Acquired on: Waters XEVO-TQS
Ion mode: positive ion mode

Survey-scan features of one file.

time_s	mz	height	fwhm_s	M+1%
240	163.481	5.1e6	37	-
240	121.430	4.0e6	63	-
241	199.708	6.1e6	180	-
241	178.970	4.5e6	58	-
241	140.759	4.3e6	6	-
243	198.876	3.9e6	23	-
245	199.068	4.8e6	13	-
245	199.452	4.2e6	19	-
245	128.022	4.1e6	49	-
245	179.162	4.0e6	12	-
246	115.797	3.9e6	20	-
248	123.990	5.4e6	61	-
248	127.830	4.7e6	26	-
248	127.958	4.2e6	31	-
249	99.796	5.1e6	9	-
249	143.127	4.8e6	41	-
249	118.165	4.3e6	28	-
249	300.644	4.1e6	20	-
250	118.037	4.6e6	181	-
250	123.798	4.4e6	21	-
250	144.664	4.3e6	26	-
251	87.955	4.0e6	19	-
252	98.132	5.2e6	87	-
253	127.702	4.1e6	59	-
253	113.045	3.9e6	33	-
255	127.638	4.7e6	26	-
255	99.924	4.2e6	7	-
255	130.198	4.1e6	8	-
255	190.939	3.9e6	8	-
256	99.860	5.3e6	19	-
256	300.772	4.4e6	30	-
256	99.732	4.2e6	16	-
256	60.561	3.9e6	15	-
258	118.678	4.5e6	10	-
258	199.388	4.1e6	50	-
259	117.973	5.2e6	284	-
259	118.870	3.9e6	10	-
261	122.326	5.0e6	86	-
261	60.625	4.5e6	166	-
261	117.653	4.4e6	76	-
261	282.915	4.3e6	21	-
262	123.862	4.2e6	40	-
262	143.191	4.1e6	11	-
262	117.589	3.9e6	7	-
263	163.481	5.0e6	24	-
263	162.265	4.6e6	31	-
264	192.539	5.7e6	263	-
264	300.708	4.3e6	36	-
264	119.318	4.2e6	15	-
265	144.920	4.7e6	37	-
267	144.984	4.7e6	115	-
267	178.842	4.5e6	5	-
267	124.054	4.4e6	102	-
267	60.561	4.3e6	25	-
267	132.887	4.0e6	7	-
267	300.580	3.9e6	6	-
268	164.249	4.5e6	81	-
268	142.999	4.1e6	60	-
268	178.970	4.1e6	11	-
269	98.324	4.8e6	81	-
269	143.960	4.0e6	15	-
270	145.112	4.2e6	47	-
270	118.165	4.1e6	47	-
272	127.894	4.5e6	42	-
272	163.353	4.4e6	18	-
273	301.092	4.3e6	12	-
273	191.323	3.9e6	20	-
274	87.827	3.9e6	13	-
275	199.388	4.9e6	14	-
276	149.912	3.9e6	21	-
277	127.958	4.4e6	31	-
277	129.942	4.2e6	7	-
277	179.098	4.0e6	21	-
278	181.211	5.4e6	73	-
278	144.920	4.8e6	10	-
278	74.322	4.8e6	8	-
278	198.940	4.0e6	8	-
278	144.088	3.9e6	8	-
279	60.817	4.2e6	45	-
280	157.337	4.6e6	132	-
280	283.107	3.9e6	18	-
280	144.792	3.9e6	25	-
281	148.440	5.1e6	33	-
282	97.748	4.7e6	11	-
282	96.276	4.5e6	105	-
282	200.220	4.2e6	34	-
282	110.485	4.1e6	6	-
282	179.162	4.0e6	29	-
283	300.516	4.5e6	47	-
283	183.451	4.3e6	56	-
283	178.842	4.3e6	22	-
286	60.881	4.7e6	85	-
287	142.935	5.8e6	379	-
289	133.975	5.1e6	27	-
289	199.452	4.5e6	51	-
289	115.989	4.0e6	6	-
290	142.231	4.5e6	53	-
290	148.376	4.0e6	13	-
290	74.834	4.0e6	10	-
290	129.878	3.9e6	10	-
292	142.999	6.1e6	262	-
292	118.037	5.1e6	50	-
292	128.150	4.7e6	8	-
296	111.317	4.8e6	86	-
296	159.257	4.3e6	26	-
296	123.606	3.9e6	30	-
296	179.034	3.9e6	30	-
297	117.781	4.5e6	48	-
298	144.600	4.1e6	16	-
299	97.684	4.0e6	35	-
300	123.926	4.2e6	62	-
301	143.127	4.8e6	159	-
301	88.019	4.5e6	6	-
301	123.734	4.1e6	28	-
301	123.798	4.1e6	29	-
301	129.814	4.0e6	21	-
302	127.958	4.3e6	14	-
303	142.679	4.4e6	144	-
303	161.561	4.3e6	73	-
304	104.212	4.4e6	15	-
304	218.974	4.1e6	6	-
304	101.908	4.0e6	18	-
305	121.430	4.0e6	41	-
306	300.836	5.3e6	94	-
306	226.846	4.3e6	18	-
308	117.845	4.4e6	120	-
308	97.620	4.3e6	32	-
308	116.117	3.9e6	5	-
309	181.211	4.5e6	26	-
310	117.717	4.9e6	108	-
310	127.830	4.9e6	45	-
311	87.955	4.2e6	12	-
312	124.118	4.0e6	18	-
313	300.644	4.5e6	121	-
313	148.376	4.2e6	25	-
313	300.708	4.0e6	29	-
313	143.063	3.9e6	54	-
316	143.191	4.1e6	25	-
316	301.092	4.0e6	23	-
317	145.048	4.3e6	24	-
318	178.906	4.9e6	26	-
318	179.098	3.9e6	14	-
319	144.728	5.2e6	18	-
319	180.442	4.4e6	51	-
320	60.561	4.0e6	26	-
323	118.165	4.5e6	55	-
324	199.388	4.4e6	50	-
324	142.679	4.1e6	16	-
325	123.798	4.3e6	19	-
325	226.910	4.2e6	13	-
325	143.960	4.0e6	11	-
327	142.231	4.4e6	20	-
329	97.876	5.1e6	48	-
329	127.766	4.3e6	21	-
329	165.273	4.0e6	22	-
329	198.940	3.9e6	34	-
331	144.984	5.2e6	32	-
331	87.955	4.0e6	25	-
331	88.019	4.0e6	22	-
332	301.092	4.7e6	36	-
333	128.214	4.1e6	9	-
333	184.283	3.9e6	13	-
334	199.580	6.9e6	136	-
334	124.182	4.0e6	15	-
335	163.545	5.2e6	350	-
335	148.376	4.8e6	9	-
336	300.772	5.8e6	83	-
336	97.684	4.7e6	104	-
336	149.848	4.5e6	11	-
336	124.054	4.1e6	69	-
336	149.272	4.1e6	14	-
337	127.894	3.9e6	41	-
338	163.353	5.1e6	13	-
338	122.326	4.7e6	35	-
338	98.132	4.4e6	29	-
339	128.150	5.1e6	48	-
340	123.862	4.8e6	78	-
340	117.909	4.7e6	117	-
340	162.265	4.1e6	20	-
341	60.753	5.6e6	192	-
341	87.891	4.9e6	31	-
341	97.236	4.8e6	111	-
341	144.856	4.2e6	25	-
343	199.644	5.9e6	319	-
343	164.377	4.2e6	51	-
344	179.034	4.0e6	11	-
344	117.653	3.9e6	31	-
344	300.580	3.9e6	17	-
347	199.452	4.5e6	13	-
349	59.345	5.4e6	15	-
349	145.048	4.9e6	32	-
349	142.551	4.0e6	72	-
350	127.958	4.9e6	115	-
350	183.451	4.4e6	65	-
351	178.906	5.3e6	14	-
352	99.924	4.3e6	13	-
352	144.920	4.2e6	8	-
353	160.409	4.7e6	25	-
353	178.842	3.9e6	7	-
354	97.748	4.9e6	129	-
